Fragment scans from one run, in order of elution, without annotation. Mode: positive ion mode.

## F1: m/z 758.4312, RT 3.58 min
strong (>30%): 758.4265
weak (<5%): 144.0775 133.0856 177.1131 755.4200 166.0898 755.9224 756.4278 221.1385 188.1043 210.1164 756.9307 89.0612 283.1736

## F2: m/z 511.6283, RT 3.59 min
strong (>30%): 133.0866 177.1119 144.0788 251.0826 277.0946 233.0680 221.1396
medium (5-30%): 89.0605 166.0905 196.0858 174.0731 207.0528 218.0983 188.1050 240.1127 138.0316

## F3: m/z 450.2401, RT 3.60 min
strong (>30%): 325.1541
medium (5-30%): 326.1574 430.3312 431.3362 310.1281
weak (<5%): 250.1115

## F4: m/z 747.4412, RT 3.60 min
strong (>30%): 133.0872 177.1122 221.1367
medium (5-30%): 180.1003 89.0610 331.1741 87.0447 706.0032 210.1197 144.0759 283.1774 178.1173 155.0981 134.0876 166.0893 176.1022 113.0586 149.0637 219.1250 657.3690 745.4177 287.1468

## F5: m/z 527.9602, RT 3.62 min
strong (>30%): 527.9569 525.9508 526.2849
medium (5-30%): 133.0866 177.1124 144.0780 277.0967 251.0806 233.0697 166.0890 188.1025 207.0537 160.0475 89.0609
weak (<5%): 221.1382 138.0336 218.0983

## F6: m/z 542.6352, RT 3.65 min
strong (>30%): 542.6315 540.9608 540.6266
medium (5-30%): 133.0853 177.1114 144.0775
weak (<5%): 188.1030 166.0903 277.0934 251.0809 89.0608 233.0680 210.1159 207.0540 196.0873 221.1382

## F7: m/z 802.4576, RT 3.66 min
strong (>30%): 802.4519
medium (5-30%): 133.0866
weak (<5%): 144.0790 799.9483 177.1128 799.4457 166.0892 221.1397 800.4532 188.1044 210.1164 89.0608 134.0918 232.1287 283.1750 745.4059 131.0701 178.1151 117.0901 507.2755 199.0927 419.2263

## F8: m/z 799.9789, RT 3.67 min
strong (>30%): 133.0853 177.1120
medium (5-30%): 221.1394 188.1021 144.0759 166.0917 89.0603 210.1187 232.1302 199.1241 265.1673 657.3539 283.1745 134.0904 239.1506 178.1136 131.0726 789.4318 701.3858 789.4631 376.2068 435.2193

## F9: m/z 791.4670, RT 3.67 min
strong (>30%): 133.0853 177.1114 221.1371
medium (5-30%): 178.1163 89.0598 283.1750 175.0962 188.1017 309.1851 265.1617 117.0902 199.1249 729.9458 331.1755 745.4043 131.0695 199.0924 134.0870 166.0860 375.1994 243.1560 391.2000

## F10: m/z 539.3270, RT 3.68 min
strong (>30%): 133.0862 177.1122 89.0604
medium (5-30%): 144.0779 221.1380 166.0891 525.2873 102.0686 437.2357 481.2602 393.2097 349.1861 134.0902 124.0801 146.0950 277.0977 138.0344 251.0743 196.0858 419.2230 321.1211 479.2453

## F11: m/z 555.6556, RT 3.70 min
strong (>30%): 133.0858 177.1123 166.0903 144.0776 188.1037 221.1390
medium (5-30%): 89.0619 277.0938 251.0815 160.0472 540.6261 174.0724

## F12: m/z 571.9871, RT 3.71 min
strong (>30%): 571.9831
medium (5-30%): 569.9775 570.3104 133.0860 144.0780 177.1120 188.1031
weak (<5%): 166.0902 221.1369 210.1147 232.1309 277.0963 89.0604 196.0851

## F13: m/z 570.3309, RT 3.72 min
strong (>30%): 133.0861 177.1119 144.0774 166.0899 188.1035 221.1396
medium (5-30%): 210.1158 89.0605 233.0690 232.1276 251.0797 174.0728

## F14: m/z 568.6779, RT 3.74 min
strong (>30%): 133.0859 177.1118 144.0775 188.1038
medium (5-30%): 166.0908 221.1384 174.0715 210.1153 89.0610 277.0970 152.0611 160.0458 232.1324 251.0777 525.2834 375.2005 463.2520 233.0714

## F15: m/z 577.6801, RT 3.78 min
strong (>30%): 133.0854 177.1117
medium (5-30%): 89.0605 102.0684 221.1385 134.0903 131.0694 144.0769 124.0814 178.1163
weak (<5%): 175.0959 87.0447

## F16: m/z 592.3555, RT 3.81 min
strong (>30%): 133.0858 177.1117
medium (5-30%): 221.1376 89.0617 144.0785 188.1028 166.0892 124.0815 569.3175 131.0643 265.1629 175.0976 210.1171 419.2229 87.0460 283.1750 134.0876 178.1121 393.2047 174.0724 437.2385
weak (<5%): 102.0681

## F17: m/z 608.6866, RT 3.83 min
strong (>30%): 133.0857 177.1124 144.0778
medium (5-30%): 166.0897 221.1387 89.0607 188.1027 174.0741 283.1743 196.0871 435.2190 375.1972 393.2117 152.0592 210.1176 525.2814 330.0967 199.0948 232.1294 419.2220 569.3146 178.1162

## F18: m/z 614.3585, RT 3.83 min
strong (>30%): 133.0853 177.1122 188.1034 144.0782 166.0900 89.0607 221.1393
medium (5-30%): 210.1163 199.0943 160.0461 481.2593 254.1436 437.2363 611.3253 375.1975 182.0598

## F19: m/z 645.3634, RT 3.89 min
strong (>30%): 645.3580 133.0857 177.1119 166.0903
medium (5-30%): 188.1033 144.0774 89.0607 643.6873 643.3609 199.0919 210.1170 283.1740 182.0588 221.1373 481.2579 437.2304 331.1658 613.3372 277.0909 305.1560 161.0625

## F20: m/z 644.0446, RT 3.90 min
strong (>30%): 133.0854 177.1133 89.0601 221.1371 144.0744
medium (5-30%): 166.0903 481.2679 188.0998 283.1741 569.3123 613.3389 393.2098 525.2884 331.1638 210.1146 437.2380 265.1613 199.0973 168.1099 438.2415 134.0906 305.1660

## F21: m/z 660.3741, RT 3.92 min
strong (>30%): 660.3671 133.0843 177.1112 188.1033
medium (5-30%): 658.3690 166.0911 658.7038 144.0769 221.1394 178.1178 602.0162 210.1191 657.3704 232.1336 243.1229 658.0353 283.1801 199.0978 347.1574 89.0617 254.1380 265.1663

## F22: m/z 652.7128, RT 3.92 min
strong (>30%): 133.0863 177.1124
medium (5-30%): 221.1374 283.1732 188.0991 135.0957 144.0802 89.0582 349.1860 166.0880 134.0889 437.2307 569.3152 277.0908 479.2438 622.0430 393.2071 265.1596 210.1118 233.0738 243.1203 287.1480

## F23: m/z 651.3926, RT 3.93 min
strong (>30%): 133.0857 177.1121 89.0607
medium (5-30%): 221.1370 144.0794 131.0714 166.0915 102.0671 178.1121 87.0460 481.2625 124.0802 199.0947 175.0955 437.2391 287.1398 393.2156 347.1640 283.0845 117.0863
weak (<5%): 303.1460 463.2503

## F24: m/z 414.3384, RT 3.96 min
strong (>30%): 414.3339 112.0764
medium (5-30%): 273.2212 161.1307
weak (<5%): 255.2084 113.0759 251.0804 133.1029 396.3206 274.2253 208.0567 150.0989 147.1186 149.0939 223.0974 162.1359 124.1104 149.1323 140.1094 131.0859 196.0854 145.1028

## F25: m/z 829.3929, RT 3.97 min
strong (>30%): 250.1552
medium (5-30%): 251.1560 829.3932 310.1911 356.1933 338.1900 339.1853 312.2090 293.1276

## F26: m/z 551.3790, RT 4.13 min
strong (>30%): 300.1817 426.2738 299.1744 301.1882
medium (5-30%): 549.3428 425.2648 427.2753 424.2599 302.1918

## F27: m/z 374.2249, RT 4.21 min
strong (>30%): 250.1453 249.1370 235.1241
medium (5-30%): 221.1053 251.1478 222.1082 220.1004 236.1296 247.9336 206.0850
weak (<5%): 280.9776 199.1485

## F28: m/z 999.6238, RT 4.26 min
strong (>30%): 437.3047 235.1326 455.3179 481.2949 391.2993 201.1641 187.1476 453.2993
medium (5-30%): 438.3102 409.3079 203.1796 191.1785 189.1626 435.2881 419.2935 173.1338 191.1428 456.3153 247.1702 175.1468 454.3000 439.3157

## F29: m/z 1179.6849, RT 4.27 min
strong (>30%): 455.3140 437.3036 481.2943 453.2993 391.2979 409.3093 201.1629 187.1483 435.2878
medium (5-30%): 419.2925 456.3182 438.3076 451.2835 471.3087 249.1482 499.3049 482.2997 465.2976 259.1709 454.3030 235.1324 203.1799

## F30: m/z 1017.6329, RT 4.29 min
strong (>30%): 437.3048 455.3158 481.2932 187.1477 391.2970 453.3015 201.1615 235.1334 409.3147 435.2873 438.3069 185.1340 456.3170
medium (5-30%): 473.3301 471.3120 419.2927 199.1477 392.3017 407.2917 191.1434 247.1697 451.2805

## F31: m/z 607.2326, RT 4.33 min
strong (>30%): 315.0504
medium (5-30%): 168.1013 316.0502
weak (<5%): 180.1001 480.1313

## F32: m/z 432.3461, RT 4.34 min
strong (>30%): 414.3369
medium (5-30%): 415.3387 112.0754 412.3257 161.1337 273.2221 163.1107 253.1974 413.3130 289.2161 271.2082 432.3487 255.2104 416.3437
weak (<5%): 147.1171 290.2171

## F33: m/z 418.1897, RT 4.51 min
strong (>30%): 244.0951 289.1295 130.0654
medium (5-30%): 245.0993 290.1290

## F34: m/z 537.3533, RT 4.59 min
strong (>30%): 156.0768 110.0706 492.3181
medium (5-30%): 510.3316 337.2528 143.0875 157.0792 528.3641 136.0400 493.3191 446.3091 338.2596 413.2107 227.1445 99.0671 180.0997
weak (<5%): 519.3364 181.1056 373.1124 511.3392 133.0941 396.1084

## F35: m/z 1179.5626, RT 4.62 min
strong (>30%): 429.2981 591.3490
medium (5-30%): 155.0703 295.1046 430.3063 315.2328 411.2907 592.3485 477.2804 115.0379 143.0723 259.0822 173.0834 145.0481 289.0941
weak (<5%): 297.2216 573.3464 622.0414 365.2227 180.1081 163.0584 325.1158

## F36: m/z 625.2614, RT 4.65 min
strong (>30%): 622.0289 623.0326
medium (5-30%): 540.0070 477.9897 558.0155
weak (<5%): 393.9703 541.0114

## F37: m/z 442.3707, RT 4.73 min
strong (>30%): 442.3676
medium (5-30%): 237.1146
weak (<5%): 181.0839 135.0874 156.1395 197.0810 149.0998 177.0203 153.0545 208.1426 201.1649 84.0787 203.9679 110.0167 111.0430 135.1178 184.0811 231.1758 339.2222 105.0756 161.1263

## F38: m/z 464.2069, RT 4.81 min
strong (>30%): 165.0557 133.0655 285.1089
medium (5-30%): 153.0527 188.1067 174.0957 303.1253 271.0936 166.0545 285.1776 271.2089 134.0682 315.2364 201.1642 175.1108 291.1154 137.0226 189.1309 283.0971 186.1349 201.0397 237.0742

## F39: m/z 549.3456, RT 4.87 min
strong (>30%): 424.2589 300.1812 549.3470 299.1765 425.2612 257.1664
medium (5-30%): 285.1578 547.3641 301.1898 426.2647 245.1661 286.1654 547.3243 422.2493 258.1670 407.2399 180.0979 187.1202
weak (<5%): 287.1677 365.2390 406.2466 153.0801

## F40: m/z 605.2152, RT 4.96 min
strong (>30%): 480.1281
medium (5-30%): 481.1312 315.0487 482.1323
weak (<5%): 605.2158

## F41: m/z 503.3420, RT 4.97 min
strong (>30%): 255.1830 256.1915
medium (5-30%): 379.2695 503.3356 380.2692 241.1735 250.1791 257.2010 151.1094 189.1286 177.1670 271.2066 381.2804 378.2538 163.0776 180.0975 196.0730 187.1475 273.2286
weak (<5%): 175.0747 342.2446 147.1205

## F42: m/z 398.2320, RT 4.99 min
strong (>30%): 396.3227
medium (5-30%): 197.1310 115.9594 133.9702 109.1035 251.1740 145.1005 257.2152 379.3044 116.9731 112.1166 143.0858 97.0408 135.0832 148.9660 197.1031 225.1689 171.1147 211.1554 253.1977 265.1265 246.0647

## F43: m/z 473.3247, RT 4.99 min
strong (>30%): 473.3228
medium (5-30%): 199.1445 471.3023 201.1652 123.0427 173.1298 273.2227 137.0641 203.1785 145.0941 185.1364 189.1251 163.1147 250.1812 175.1418 257.1692 174.1373 135.1210 209.0716 304.2184 150.1043 249.1161

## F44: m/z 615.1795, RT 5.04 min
strong (>30%): 615.1812
medium (5-30%): 148.0732 556.1760 166.0902 301.1507 557.1746
weak (<5%): 157.1016 253.1332 155.0697 207.0657 218.0417 557.2360 273.1613 613.2101 613.3668 313.1534 309.1434 161.0753 360.1368 168.1035 353.1989 290.1427

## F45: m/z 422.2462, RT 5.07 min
strong (>30%): 130.0654 168.1017 180.1030
medium (5-30%): 295.1444 131.0681 286.0281
weak (<5%): 181.1048 108.0819 150.0904 169.1039 296.1475

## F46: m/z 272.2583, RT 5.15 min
strong (>30%): 201.0539 143.0479
medium (5-30%): 135.0448 115.0562 173.0612 171.0466 254.2479 202.0562 95.0893 159.0502 256.2615 224.2380 172.0513 155.0599 211.1498 202.0121 91.0553 137.0833
weak (<5%): 116.9990

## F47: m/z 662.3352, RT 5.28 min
strong (>30%): 341.1860 121.0651
medium (5-30%): 342.1874 203.1178 324.1801 220.1230 339.2068 341.1343 343.1850
weak (<5%): 312.1570 202.1089 180.1055

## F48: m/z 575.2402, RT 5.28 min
strong (>30%): 450.1557 330.0966 451.1579
medium (5-30%): 575.2360 331.1009 452.1678 174.0936 312.0867 450.0915 129.1030 271.0945 126.0926
weak (<5%): 572.0236 418.1572 455.1507

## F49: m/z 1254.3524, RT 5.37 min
strong (>30%): 187.1066 1254.3433
medium (5-30%): 298.1418 316.1490 155.0714 173.0809 129.1009 499.2888 209.0902 1192.6425 1191.9683 189.1121 213.1134 500.2930 428.2494 1148.6036 141.0564 461.1613 159.0572 215.1411 205.1121 1087.5919

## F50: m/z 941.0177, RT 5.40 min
strong (>30%): 187.1076
medium (5-30%): 188.1107 129.1020 298.1401 316.1512 209.0941 499.2866
weak (<5%): 242.1871 646.3530

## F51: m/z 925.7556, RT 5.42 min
strong (>30%): 187.1078
medium (5-30%): 129.1010 922.0152 923.0167 316.1557 499.2916 209.0923 201.0882 428.2502 155.0714
weak (<5%): 242.1848 612.3785 298.1375 300.1529 299.1405

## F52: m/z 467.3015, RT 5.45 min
strong (>30%): 467.2984
medium (5-30%): 365.2644 407.2728 389.2734 295.1559 189.1227 137.0955 84.0806 366.2689 390.2701
weak (<5%): 121.0839 135.0786 296.2033 203.1416 332.2303 177.1315 196.0700 293.1400 173.1308 263.0981 435.2863 172.0916

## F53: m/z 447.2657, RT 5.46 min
strong (>30%): 389.2227 346.1656 345.1624 361.1868
medium (5-30%): 374.2002 329.1610 390.2246 373.1943 161.1299 360.1813 159.0831 347.1650 253.1971 414.3032 344.1905 175.1068 133.0689 346.1250 120.0792 409.2765 429.2955 159.1153

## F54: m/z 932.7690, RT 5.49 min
strong (>30%): 187.1074
medium (5-30%): 129.1013 188.1094 209.0906 298.1406 316.1482 242.1879 499.2817

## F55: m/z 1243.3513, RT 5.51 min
strong (>30%): 187.1081
medium (5-30%): 155.0702 651.2858 499.2859 316.1453 298.1353 428.2503 129.1053 612.3793 1181.6525 1180.9340 188.1096 173.0793 300.1536 199.0974 209.0921 311.1699 1183.2872 205.1096 217.1040 481.2719 435.2198

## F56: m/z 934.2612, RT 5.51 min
strong (>30%): 187.1078
medium (5-30%): 129.1025 209.0928 499.2862 316.1515 298.1403 188.1106
weak (<5%): 181.0999

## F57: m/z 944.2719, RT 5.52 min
strong (>30%): 201.1232
medium (5-30%): 129.1010 499.2907 181.0990 331.0775 491.2997 202.1272 209.0914 187.1067
weak (<5%): 312.1564 259.0899 199.1063 155.0662 240.1270 330.1670 717.3959

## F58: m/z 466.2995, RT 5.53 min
strong (>30%): 184.0737
medium (5-30%): 104.1080 255.2095 185.0785 125.0018 121.0631 151.0754 407.2721 175.1496 259.1636 110.0748 145.0999 193.1059 464.2829 131.0813 270.1290
weak (<5%): 293.1356 107.0824 317.2433 213.1679 109.1029 161.1356

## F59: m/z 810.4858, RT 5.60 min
strong (>30%): 354.1155 196.0952 810.4755
medium (5-30%): 372.1312 235.1714 355.1199 205.1939 137.1375 135.1205 178.0876 247.1616 189.1607 95.0872
weak (<5%): 109.1043 356.1243 440.3642 203.1812 261.1805 315.2337 231.2104

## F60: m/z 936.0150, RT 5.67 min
strong (>30%): 201.1243 387.1353
medium (5-30%): 500.2154 202.1275 599.2774 290.0779 129.1047 176.0353 600.2993 86.0980 683.3989 501.2257 291.0869 500.2806 136.0709 209.0891 203.1408 849.3876 143.1206 242.1496 312.1543 653.3918

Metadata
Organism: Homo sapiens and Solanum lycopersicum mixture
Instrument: maXis
Study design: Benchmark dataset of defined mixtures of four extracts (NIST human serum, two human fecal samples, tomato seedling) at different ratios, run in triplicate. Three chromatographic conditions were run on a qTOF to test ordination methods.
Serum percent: 0
Extract: 70/30 methanol/water, SPE Oasis HLB
Material: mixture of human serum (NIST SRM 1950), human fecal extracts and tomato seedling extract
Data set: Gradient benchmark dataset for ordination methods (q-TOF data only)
